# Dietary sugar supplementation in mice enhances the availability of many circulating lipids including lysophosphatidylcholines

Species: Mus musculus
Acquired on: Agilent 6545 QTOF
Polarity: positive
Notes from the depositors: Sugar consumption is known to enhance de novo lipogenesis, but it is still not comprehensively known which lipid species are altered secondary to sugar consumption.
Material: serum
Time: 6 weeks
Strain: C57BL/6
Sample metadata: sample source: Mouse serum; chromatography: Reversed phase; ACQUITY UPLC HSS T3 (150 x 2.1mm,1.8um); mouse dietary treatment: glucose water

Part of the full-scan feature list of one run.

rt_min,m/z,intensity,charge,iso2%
1.82,279.3,3.8e2,-,-
1.83,456.3,6.2e2,-,-
1.83,538.3,5.6e2,-,-
1.84,347.2,8.5e2,1,-
1.84,221.2,4.3e2,-,-
1.85,279.2,5.9e2,-,-
1.85,179.1,5.4e2,-,-
1.86,257.2,5.7e2,-,-
1.86,1496.6,4.3e2,-,-
1.86,552.3,4.2e2,-,-
1.87,239.2,1.1e3,-,-
1.87,274.2,1.0e3,-,-
1.87,228.2,2.0e3,1,-
1.87,250.2,8.7e2,-,-
1.87,166.1,4.1e2,-,-
1.88,512.3,7.2e2,-,-
1.88,357.2,6.8e2,-,-
1.88,398.3,6.8e2,-,-
1.88,373.2,6.6e2,-,-
1.88,175.1,6.3e2,-,-
1.88,240.2,4.4e2,-,-
1.89,351.2,8.2e2,-,-
1.89,1320.7,5.4e2,-,-
1.89,244.2,5.0e2,-,-
1.90,368.3,1.1e3,-,-
1.91,660.4,4.1e2,-,-
1.92,716.4,3.5e2,-,-
1.92,390.9,3.1e2,-,-
1.93,246.2,1.1e3,-,-
1.93,425.3,1.1e3,-,-
1.93,527.2,4.2e2,-,-
1.94,163.1,7.0e2,-,-
1.94,622.4,3.6e2,-,-
1.95,283.1,7.2e2,-,-
1.95,445.2,7.2e2,-,-
1.96,505.3,1.9e3,1,-
1.96,514.4,6.6e2,-,-
1.96,177.1,3.2e2,-,-
1.96,446.2,1.7e3,1,-
1.96,508.2,9.9e2,-,-
1.96,533.3,5.5e2,-,-
1.96,219.2,4.6e2,-,-
1.96,266.1,3.7e2,-,-
1.96,233.1,3.5e2,-,-
1.97,185.1,8.2e2,-,-
1.97,418.2,5.5e2,-,-
1.97,557.9,4.2e2,-,-
1.98,579.4,5.4e2,-,-
1.98,623.4,5.3e2,-,-
1.99,203.1,1.1e3,-,-
1.99,193.1,8.4e2,-,-
1.99,231.1,5.6e2,-,-
1.99,601.4,4.3e2,-,-
1.99,848.5,3.6e2,-,-
1.99,279.1,3.6e2,-,-
2.00,163.1,7.6e2,-,-
2.00,189.1,5.9e2,-,-
2.01,513.3,6.8e2,-,-
2.01,446.3,1.6e3,-,-
2.01,159.1,1.0e3,-,-
2.01,264.1,4.8e2,-,-
2.01,157.1,4.2e2,-,-
2.02,557.3,6.3e2,-,-
2.02,513.8,4.6e2,-,-
2.02,964.6,4.0e2,1,-
2.02,588.4,3.2e2,-,-
2.02,804.5,3.1e2,-,-
2.03,491.3,8.3e2,-,-
2.03,456.3,7.1e2,-,-
2.03,327.2,4.7e2,-,-
2.03,251.1,4.4e2,-,-
2.04,426.3,1.9e3,1,-
2.04,469.8,4.8e2,-,-
2.05,309.1,8.6e2,-,-
2.05,920.6,6.2e2,-,-
2.05,447.3,5.6e2,-,-
2.06,579.9,3.4e2,-,-
2.06,535.3,6.6e2,-,-
2.06,469.3,6.3e2,-,-
2.06,491.8,6.0e2,-,-
2.06,409.3,4.8e2,-,-
2.06,760.5,3.9e2,-,-
2.06,390.9,3.8e2,-,-
2.07,293.2,3.3e2,-,-
2.08,386.3,6.2e2,-,-
2.09,876.5,8.1e2,1,-
2.09,921.6,3.8e2,-,-
2.09,412.9,3.5e2,-,-
2.09,1342.7,3.0e2,-,-
2.10,253.2,7.6e2,-,-
2.10,513.3,7.4e2,-,-
2.10,572.4,5.1e2,-,-
2.10,535.8,4.4e2,-,-
2.10,444.3,3.9e2,-,-
2.10,303.2,3.8e2,-,-
2.11,832.5,1.2e3,1,-
2.11,357.2,8.8e2,-,-
2.11,267.2,3.9e2,-,-
2.11,788.5,1.4e3,1,-
2.12,247.2,6.7e2,-,-
2.12,157.1,3.1e2,-,-
2.13,258.2,3.6e2,-,-
2.15,560.3,3.1e2,-,-
2.16,744.5,1.6e3,1,-
2.18,368.3,3.3e2,-,-
2.19,701.4,7.0e2,-,-
2.19,385.2,3.3e2,-,-
2.19,412.9,3.3e2,-,-
2.20,630.4,5.6e2,-,-
2.20,237.2,4.4e2,-,-
2.21,656.4,1.4e3,1,-
2.21,514.4,7.0e2,-,-
2.21,255.2,3.4e2,-,-
2.22,700.4,1.4e3,-,-
2.22,244.3,1.3e3,-,-
2.22,230.2,3.9e2,-,-
2.23,440.3,3.4e2,-,-
2.24,502.3,8.6e2,-,-
2.24,269.2,7.4e2,-,-
2.24,172.2,6.8e2,-,-
2.25,484.4,1.5e3,1,-
2.25,389.3,3.6e2,-,-
2.25,249.2,3.2e2,-,-
2.26,484.3,1.4e3,-,-
2.26,415.2,8.3e2,-,-
2.27,612.4,1.1e3,-,-
2.27,568.3,8.8e2,-,-
2.28,240.2,1.4e3,-,-
2.28,241.2,4.2e2,-,-
2.29,668.5,4.3e2,-,-
2.30,726.8,1.2e3,-,-
2.30,613.4,5.2e2,-,-
2.30,320.2,3.1e2,-,-
2.32,725.0,1.0e3,-,-
2.32,499.3,9.0e2,-,-
2.33,498.8,1.7e3,1,-
2.33,272.3,8.6e2,-,-
2.33,725.5,7.2e2,-,-
2.33,524.3,6.4e2,-,-
2.33,996.6,4.1e2,-,-
2.34,267.2,7.5e2,-,-
2.34,848.5,3.2e2,-,-
2.35,716.4,3.1e2,-,-
2.35,483.6,9.3e2,-,-
2.35,254.3,4.9e2,-,-
2.35,480.3,3.8e2,-,-
2.35,726.0,3.7e2,-,-
2.36,302.2,1.4e3,-,-
2.36,272.3,1.1e3,-,-
2.36,285.2,5.1e2,-,-
2.37,484.0,9.0e2,-,-
2.37,1100.8,7.9e2,-,-
2.40,226.3,2.1e3,1,-
2.40,1298.7,6.3e2,-,-
2.40,214.9,3.3e2,-,-
2.40,748.8,1.3e3,-,-
2.40,804.5,3.7e2,-,-
2.40,1452.7,3.1e2,-,-
2.41,425.1,3.6e2,-,-
2.42,572.4,5.1e2,-,-
2.42,256.3,4.8e2,-,-
2.42,458.3,3.5e2,-,-
2.44,335.2,4.7e2,-,-
2.44,242.9,4.1e2,-,-
2.45,475.3,1.6e3,1,-
2.45,291.2,4.2e2,-,-
2.45,412.9,3.5e2,-,-
2.45,542.4,1.0e3,1,-
2.45,331.1,1.0e3,-,-
2.45,431.2,9.7e2,1,-
2.45,404.2,3.7e2,-,-
2.46,374.9,2.1e3,-,-
2.46,616.5,1.8e3,1,-
2.46,572.9,1.7e3,-,-
2.46,924.8,1.1e3,-,-
2.46,1078.8,5.4e2,-,-
2.46,279.2,5.1e2,-,-
2.46,395.1,3.9e2,-,-
2.46,371.2,3.2e2,-,-
2.47,357.2,5.2e2,-,-
2.48,379.2,1.9e3,1,-
2.48,313.2,1.7e3,-,-
2.49,238.1,7.9e2,-,-
2.50,369.2,1.3e3,1,-
2.50,394.8,5.0e2,-,-
2.50,848.5,3.5e2,-,-
2.50,760.5,3.5e2,-,-
2.50,269.2,3.2e2,-,-
2.51,394.3,7.8e2,-,-
2.51,470.3,4.0e2,-,-
2.51,394.3,3.8e2,-,-
2.51,788.5,3.8e2,-,-
2.52,786.5,7.2e2,1,-
2.52,386.2,4.7e2,-,-
2.52,441.4,3.3e2,-,-
2.53,456.3,1.6e3,1,-
2.53,393.8,1.1e3,-,-
2.55,297.2,9.2e2,-,-
2.55,251.1,6.6e2,-,-
2.55,902.8,6.6e2,-,-
2.55,405.1,6.2e2,-,-
2.55,256.3,3.9e2,-,-
2.57,473.4,7.7e2,-,-
2.58,550.9,1.8e3,-,-
2.58,370.3,1.5e3,1,-
2.58,323.1,5.9e2,-,-
2.59,704.9,4.9e2,-,-
2.59,502.4,4.3e2,-,-
2.60,487.4,1.3e3,1,-
2.60,528.9,8.9e2,-,-
2.61,251.2,6.8e2,-,-
2.62,231.2,7.2e2,-,-
2.62,334.3,6.6e2,-,-
2.64,295.2,7.7e2,-,-
2.65,335.2,5.0e2,-,-
2.65,764.8,4.1e2,-,-
2.66,804.5,3.3e2,-,-
2.67,242.9,3.9e2,-,-
2.68,237.2,3.9e2,-,-
2.69,390.9,3.7e2,-,-
2.69,219.1,7.6e2,-,-
2.69,281.2,4.3e2,-,-
2.69,1166.7,3.6e2,-,-
2.70,674.5,9.1e2,-,-
2.70,630.4,3.0e2,-,-
2.71,412.9,4.0e2,-,-
2.71,534.3,3.9e2,-,-
2.73,447.2,4.4e2,-,-
2.74,600.4,6.0e2,-,-
2.75,471.3,6.7e2,-,-
2.75,249.1,3.8e2,-,-
2.76,946.8,8.8e2,-,-
2.78,313.1,1.0e3,-,-
2.79,413.2,4.6e2,-,-
2.80,386.2,6.7e2,-,-
2.81,370.2,1.1e3,-,-
2.81,1276.7,5.8e2,-,-
2.81,256.3,3.0e2,-,-
2.82,251.1,8.9e2,-,-
2.83,410.2,4.1e2,-,-
2.84,323.1,1.0e3,-,-
2.84,299.2,4.0e2,-,-
2.85,328.1,5.7e2,-,-
2.85,391.0,3.1e2,-,-
2.86,440.9,4.8e2,-,-
2.87,572.4,3.5e2,-,-
2.89,242.9,5.1e2,-,-
2.89,675.5,4.1e2,-,-
2.90,302.3,9.1e2,-,-
2.90,544.3,3.2e2,-,-
2.90,1452.7,3.0e2,-,-
2.92,968.8,6.5e2,-,-
2.92,283.2,3.7e2,-,-
2.93,748.8,1.3e3,-,-
2.93,653.4,5.8e2,-,-
2.93,631.9,5.3e2,-,-
2.93,653.9,3.9e2,-,-
2.94,631.4,9.5e2,-,-
2.94,278.2,7.6e2,-,-
2.94,592.3,4.4e2,-,-
2.94,669.5,3.7e2,-,-
2.95,449.1,5.8e2,-,-
2.95,892.5,3.0e2,-,-
2.96,522.2,3.2e2,-,-
2.98,609.4,9.9e2,1,-
2.99,515.4,1.1e3,-,-
2.99,647.4,3.7e2,-,-
3.00,567.3,3.5e2,-,-
3.01,468.3,5.4e2,-,-
3.01,446.3,3.1e2,-,-
3.02,565.4,1.1e3,-,-
3.03,515.4,1.1e3,1,-
3.03,566.3,1.1e3,-,-
3.03,609.9,6.4e2,-,-
3.03,603.4,5.1e2,-,-
3.03,625.4,4.8e2,-,-
3.04,487.4,1.5e3,1,-
3.04,587.4,1.0e3,-,-
3.04,732.5,6.2e2,-,-
3.04,277.2,5.3e2,-,-
3.04,603.9,4.0e2,-,-
3.05,587.9,8.6e2,-,-
3.07,565.9,8.0e2,1,-
3.07,184.1,4.5e2,-,-
3.07,658.5,3.9e2,-,-
3.08,258.3,3.9e2,-,-
3.08,288.3,3.2e2,-,-
3.09,543.8,8.0e2,-,-
3.09,1068.6,6.0e2,-,-
3.09,581.9,4.6e2,-,-
3.09,245.2,4.3e2,-,-
3.09,219.2,3.6e2,-,-
3.10,264.2,9.7e2,-,-
3.11,399.2,1.1e3,-,-
3.11,521.8,8.7e2,-,-
3.11,581.4,6.6e2,-,-
3.11,336.2,4.9e2,-,-
3.12,334.2,1.5e3,-,-
3.12,486.3,1.0e3,-,-
3.12,559.4,5.9e2,-,-
3.13,500.3,8.7e2,-,-
3.13,499.8,6.2e2,-,-
3.13,559.9,4.0e2,-,-
3.14,640.4,7.7e2,-,-
3.15,521.3,1.2e3,-,-
3.15,537.9,5.0e2,-,-
3.16,640.9,5.7e2,-,-
3.17,1024.6,8.4e2,1,-
3.17,372.3,4.7e2,-,-
3.17,390.9,3.6e2,-,-
3.17,641.4,3.3e2,-,-
3.18,980.6,1.0e3,1,-
3.18,537.4,5.8e2,-,-
3.18,515.9,3.9e2,-,-
3.18,493.9,3.4e2,-,-
3.19,936.6,1.4e3,1,27
3.19,477.3,8.9e2,-,-
3.20,371.3,6.8e2,-,-
3.20,477.8,4.6e2,-,-
3.20,268.3,3.8e2,-,-
3.21,499.3,1.4e3,-,-
3.21,592.3,3.5e2,-,-
3.22,748.8,1.1e3,-,-
3.23,471.3,6.2e2,-,-
3.25,493.4,6.9e2,-,-
3.26,892.5,2.0e3,1,-
3.26,567.4,7.7e2,-,-
3.26,520.3,6.6e2,-,-
3.26,455.3,3.5e2,-,-
3.27,748.8,9.9e2,-,-
3.29,471.8,3.4e2,-,-
3.32,850.5,3.7e2,-,-
3.32,894.5,3.3e2,-,-
3.32,449.3,5.0e2,-,-
3.33,806.5,4.2e2,-,-
3.34,836.6,8.0e2,-,-
3.34,880.6,5.1e2,-,-
3.34,1474.7,4.7e2,-,-
3.34,412.9,3.8e2,-,-
3.35,1496.6,3.9e2,-,-
3.37,286.3,1.4e3,-,-
3.37,805.5,1.3e3,-,-
3.37,258.3,4.9e2,-,-
3.37,287.3,4.7e2,-,-
3.37,793.6,3.4e2,-,-
3.40,253.2,3.7e2,-,-
3.40,427.3,3.3e2,-,-
3.41,792.6,7.8e2,-,-
3.42,748.8,1.3e3,-,-
3.43,1122.7,7.2e2,-,-
3.44,284.3,8.4e2,-,-
3.45,790.6,3.8e2,-,-
3.47,717.4,9.8e2,-,-
3.47,313.1,5.7e2,-,-
3.47,748.5,1.3e3,1,-
3.47,398.3,9.2e2,-,-
3.47,456.3,6.4e2,-,-
3.47,535.8,3.8e2,-,-
3.48,924.8,9.6e2,-,-
3.48,535.3,6.5e2,1,-
3.49,470.3,4.3e2,-,-
3.49,386.2,4.1e2,-,-
3.50,399.3,3.6e2,-,-
3.50,718.4,3.2e2,-,-
3.52,214.9,3.4e2,-,-
3.52,566.8,3.1e2,-,-
3.53,673.4,7.8e2,-,-
3.53,1452.7,3.2e2,-,-
3.54,483.4,3.6e2,-,-
3.54,588.8,3.1e2,-,-
3.56,516.4,5.6e2,-,-
3.57,672.4,1.8e3,-,-
3.57,704.5,1.4e3,1,-
3.59,530.4,4.3e2,-,-
3.59,283.2,3.7e2,-,-
3.60,660.5,1.9e3,1,-
3.60,512.3,5.1e2,-,-
3.61,515.4,2.0e3,-,-
3.61,572.4,3.5e2,-,-
3.61,385.3,3.3e2,-,-
3.63,502.4,6.2e2,-,-
3.64,628.4,1.2e3,1,-
3.64,253.2,6.8e2,-,-
3.64,550.3,3.8e2,-,-
3.64,527.3,3.5e2,-,-
3.65,516.4,9.2e2,-,-
3.65,296.3,8.7e2,-,-
3.65,591.3,6.7e2,-,-
3.65,390.9,3.1e2,-,-
3.66,501.4,1.9e3,-,-
3.66,766.3,6.7e2,-,-
3.66,268.3,1.2e3,1,-
3.67,590.3,1.6e3,-,-
3.69,617.5,9.0e2,-,-
3.69,573.4,8.5e2,-,-
3.69,284.3,5.3e2,-,-
3.69,185.1,4.6e2,-,-
3.70,542.3,4.7e2,-,-
3.70,440.9,3.9e2,-,-
3.71,584.4,7.2e2,1,-
